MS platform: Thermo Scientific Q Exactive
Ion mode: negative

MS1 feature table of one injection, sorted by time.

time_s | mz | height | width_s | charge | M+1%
133 | 171.012 | 2.7e5 | 2 | - | -
133 | 124.991 | 2.2e5 | 6 | - | -
134 | 246.008 | 1.5e6 | 8 | 1 | 9
134 | 655.474 | 1.5e6 | 4 | 1 | 42
134 | 277.145 | 1.1e6 | 6 | - | -
134 | 295.610 | 1.0e6 | 5 | 2 | 37
134 | 451.380 | 7.7e5 | 6 | - | -
134 | 359.296 | 7.0e5 | 6 | 1 | 28
134 | 423.221 | 5.9e5 | 4 | - | -
134 | 394.333 | 4.6e5 | 5 | - | -
134 | 400.279 | 3.3e5 | 5 | - | -
134 | 465.395 | 3.3e5 | 6 | - | -
134 | 307.119 | 3.3e5 | 6 | - | -
134 | 426.303 | 2.3e5 | 3 | - | -
134 | 303.146 | 2.1e5 | 2 | - | -
134 | 443.302 | 2.1e5 | 4 | - | -
134 | 449.364 | 2.1e5 | 3 | - | -
134 | 363.327 | 1.5e6 | 5 | 1 | 33
134 | 243.197 | 6.3e5 | 4 | - | -
134 | 213.041 | 2.3e5 | 4 | - | -
134 | 497.421 | 2.2e5 | 3 | - | -
134 | 327.004 | 5.1e5 | 2 | - | -
134 | 273.099 | 2.6e5 | 5 | - | -
134 | 499.364 | 2.2e5 | 4 | - | -
134 | 626.271 | 1.8e5 | 4 | - | -
134 | 395.353 | 1.3e6 | 5 | - | -
134 | 382.342 | 1.3e6 | 6 | - | -
134 | 312.299 | 1.2e6 | 5 | - | -
134 | 357.280 | 1.2e6 | 4 | 1 | 32
134 | 333.280 | 1.1e6 | 5 | 1 | 25
134 | 367.358 | 9.4e5 | 5 | - | -
134 | 353.343 | 9.1e5 | 5 | - | -
134 | 325.312 | 7.9e5 | 6 | - | -
134 | 335.296 | 7.2e5 | 5 | - | -
134 | 424.388 | 6.1e5 | 6 | - | -
134 | 327.460 | 5.4e5 | 3 | - | -
134 | 382.332 | 5.4e5 | 3 | 1 | 39
134 | 479.411 | 4.2e5 | 5 | - | -
134 | 510.424 | 3.6e5 | 6 | - | -
134 | 409.237 | 3.1e5 | 3 | - | -
134 | 493.426 | 3.0e5 | 5 | - | -
134 | 551.468 | 3.0e5 | 5 | - | -
134 | 201.113 | 2.9e5 | 3 | - | -
134 | 121.031 | 2.8e5 | 4 | - | -
134 | 772.519 | 2.7e5 | 4 | - | -
134 | 452.383 | 2.6e5 | 4 | - | -
134 | 745.502 | 2.5e5 | 4 | - | -
134 | 411.203 | 2.4e5 | 5 | - | -
134 | 493.353 | 2.3e5 | 2 | - | -
134 | 565.448 | 2.1e5 | 3 | - | -
134 | 213.150 | 2.0e5 | 2 | - | -
135 | 368.317 | 9.4e5 | 5 | 1 | 31
135 | 303.438 | 6.8e5 | 3 | - | -
135 | 392.317 | 5.0e5 | 4 | - | -
135 | 421.333 | 3.8e5 | 5 | - | -
135 | 657.488 | 3.8e5 | 2 | - | -
135 | 344.244 | 3.7e5 | 2 | - | -
135 | 241.145 | 3.4e5 | 5 | - | -
135 | 225.077 | 3.2e5 | 4 | - | -
135 | 479.375 | 2.9e5 | 3 | - | -
135 | 387.276 | 2.6e5 | 5 | - | -
135 | 371.317 | 2.6e5 | 2 | - | -
135 | 425.218 | 2.1e5 | 8 | - | -
135 | 169.087 | 1.5e6 | 5 | - | -
135 | 327.048 | 1.1e6 | 2 | 1 | 26
135 | 423.349 | 1.0e6 | 5 | 1 | 30
135 | 327.007 | 4.3e5 | 2 | - | -
135 | 385.236 | 3.9e5 | 4 | - | -
135 | 427.161 | 3.5e5 | 7 | - | -
135 | 379.322 | 3.0e5 | 3 | - | -
135 | 457.281 | 2.7e5 | 4 | - | -
135 | 115.921 | 2.5e5 | 6 | - | -
135 | 497.313 | 2.2e5 | 4 | - | -
135 | 509.421 | 8.2e5 | 5 | - | -
135 | 633.489 | 7.9e5 | 3 | - | -
135 | 283.410 | 7.8e5 | 1 | - | -
135 | 469.390 | 7.3e5 | 5 | - | -
135 | 407.317 | 6.0e5 | 5 | - | -
135 | 397.151 | 4.4e5 | 13 | - | -
135 | 411.239 | 3.5e5 | 4 | - | -
135 | 263.130 | 3.2e5 | 3 | - | -
135 | 479.338 | 2.8e5 | 4 | - | -
136 | 437.364 | 1.3e6 | 4 | - | -
136 | 303.030 | 9.9e5 | 4 | - | -
136 | 223.098 | 8.2e5 | 5 | - | -
136 | 481.390 | 6.4e5 | 6 | - | -
136 | 339.210 | 4.7e5 | 4 | - | -
136 | 457.317 | 4.6e5 | 5 | - | -
136 | 281.140 | 4.0e5 | 2 | - | -
136 | 481.426 | 3.8e5 | 4 | - | -
136 | 261.076 | 3.7e5 | 3 | - | -
136 | 615.536 | 3.6e5 | 3 | - | -
136 | 208.976 | 3.4e5 | 5 | - | -
136 | 73.250 | 3.3e5 | 3 | - | -
136 | 281.103 | 9.5e5 | 4 | - | -
136 | 613.522 | 8.4e5 | 4 | 1 | 54
136 | 399.221 | 8.0e5 | 4 | - | -
136 | 367.322 | 7.9e5 | 5 | - | -
136 | 322.185 | 7.6e5 | 5 | - | -
136 | 279.089 | 6.3e5 | 3 | - | -
136 | 187.061 | 6.0e5 | 5 | - | -
136 | 493.390 | 5.7e5 | 5 | - | -
136 | 593.552 | 5.6e5 | 3 | - | -
136 | 347.135 | 4.0e5 | 6 | - | -
136 | 553.412 | 3.8e5 | 3 | - | -
136 | 255.052 | 3.5e5 | 2 | - | -
136 | 356.253 | 3.3e5 | 4 | - | -
136 | 273.186 | 3.1e5 | 2 | - | -
136 | 377.201 | 3.1e5 | 3 | - | -
136 | 507.406 | 3.0e5 | 5 | - | -
136 | 579.427 | 2.9e5 | 3 | - | -
136 | 455.375 | 7.4e5 | 7 | - | -
136 | 363.210 | 5.6e5 | 5 | - | -
136 | 320.169 | 5.0e5 | 4 | - | -
136 | 367.140 | 4.5e5 | 5 | - | -
136 | 471.296 | 3.2e5 | 4 | - | -
136 | 507.369 | 2.9e5 | 3 | - | -
137 | 229.181 | 1.1e6 | 9 | - | -
137 | 612.508 | 1.0e6 | 4 | - | -
137 | 389.182 | 8.8e5 | 6 | - | -
137 | 509.385 | 7.1e5 | 3 | - | -
137 | 609.490 | 7.0e5 | 3 | - | -
137 | 282.898 | 5.5e5 | 2 | - | -
137 | 287.078 | 5.5e5 | 7 | - | -
137 | 410.336 | 5.4e5 | 6 | - | -
137 | 539.395 | 4.6e5 | 10 | - | -
137 | 583.474 | 1.1e6 | 4 | - | -
137 | 156.996 | 8.3e5 | 3 | - | -
137 | 591.536 | 6.2e5 | 3 | - | -
137 | 483.405 | 5.2e5 | 2 | - | -
137 | 112.972 | 4.6e5 | 3 | - | -
137 | 495.406 | 4.4e5 | 4 | - | -
137 | 429.250 | 4.4e5 | 4 | - | -
137 | 369.119 | 4.1e5 | 20 | - | -
137 | 323.296 | 4.0e5 | 4 | - | -
137 | 551.432 | 3.8e5 | 5 | - | -
137 | 451.343 | 1.1e6 | 6 | 1 | 42
137 | 257.067 | 9.4e5 | 17 | - | -
137 | 319.242 | 8.1e5 | 4 | - | -
137 | 495.333 | 7.6e5 | 8 | - | -
137 | 481.282 | 5.0e5 | 2 | - | -
137 | 523.400 | 4.9e5 | 7 | - | -
137 | 96.960 | 4.2e5 | 3 | - | -
137 | 495.442 | 3.5e5 | 2 | - | -
137 | 253.108 | 1.3e6 | 5 | - | -
137 | 354.310 | 1.1e6 | 5 | - | -
137 | 255.108 | 8.4e5 | 3 | - | -
137 | 465.322 | 7.1e5 | 7 | - | -
137 | 382.305 | 6.9e5 | 5 | - | -
137 | 515.305 | 6.6e5 | 4 | - | -
137 | 511.400 | 6.6e5 | 3 | - | -
137 | 383.135 | 6.3e5 | 10 | - | -
137 | 303.433 | 6.1e5 | 2 | - | -
137 | 283.630 | 5.6e5 | 5 | - | -
137 | 377.236 | 5.6e5 | 6 | - | -
137 | 284.451 | 5.1e5 | 3 | - | -
137 | 306.243 | 5.0e5 | 4 | - | -
137 | 293.249 | 4.6e5 | 4 | - | -
137 | 82.954 | 4.3e5 | 2 | - | -
137 | 295.082 | 4.2e5 | 9 | - | -
137 | 367.176 | 3.9e5 | 3 | - | -
137 | 495.369 | 3.7e5 | 6 | - | -
138 | 327.109 | 1.6e6 | 7 | - | -
138 | 569.543 | 1.4e6 | 4 | - | -
138 | 254.623 | 1.1e6 | 4 | - | -
138 | 235.171 | 7.8e5 | 4 | - | -
138 | 379.286 | 7.1e5 | 6 | - | -
138 | 273.062 | 6.6e5 | 9 | - | -
138 | 465.359 | 6.3e5 | 6 | - | -
138 | 337.275 | 6.1e5 | 5 | - | -
138 | 584.476 | 5.9e5 | 3 | - | -
138 | 389.159 | 5.8e5 | 8 | - | -
138 | 243.051 | 5.4e5 | 8 | - | -
138 | 553.520 | 5.4e5 | 4 | - | -
138 | 358.232 | 5.1e5 | 5 | - | -
138 | 167.071 | 3.8e5 | 4 | - | -
138 | 273.172 | 3.6e5 | 2 | - | -
138 | 469.244 | 3.3e5 | 2 | - | -
138 | 342.273 | 1.4e6 | 5 | - | -
138 | 561.489 | 1.2e6 | 4 | 1 | 46
138 | 413.328 | 1.1e6 | 5 | - | -
138 | 255.075 | 1.1e6 | 3 | - | -
138 | 525.380 | 5.3e5 | 15 | - | -
138 | 480.279 | 4.4e5 | 2 | - | -
138 | 403.197 | 1.5e6 | 6 | - | -
138 | 316.258 | 1.4e6 | 5 | - | -
138 | 284.113 | 1.3e6 | 5 | - | -
138 | 286.604 | 1.1e6 | 7 | - | -
138 | 282.155 | 8.9e5 | 5 | - | -
138 | 439.379 | 8.5e5 | 7 | - | -
138 | 231.051 | 8.2e5 | 14 | - | -
138 | 383.353 | 5.1e5 | 4 | - | -
138 | 420.224 | 3.6e5 | 2 | - | -
139 | 426.331 | 1.3e6 | 5 | - | -
139 | 453.359 | 7.9e5 | 7 | - | -
139 | 199.025 | 7.3e5 | 4 | - | -
139 | 317.250 | 4.7e5 | 7 | - | -
139 | 282.900 | 4.6e5 | 3 | - | -
139 | 523.364 | 3.7e5 | 6 | - | -
139 | 426.295 | 3.7e5 | 7 | - | -
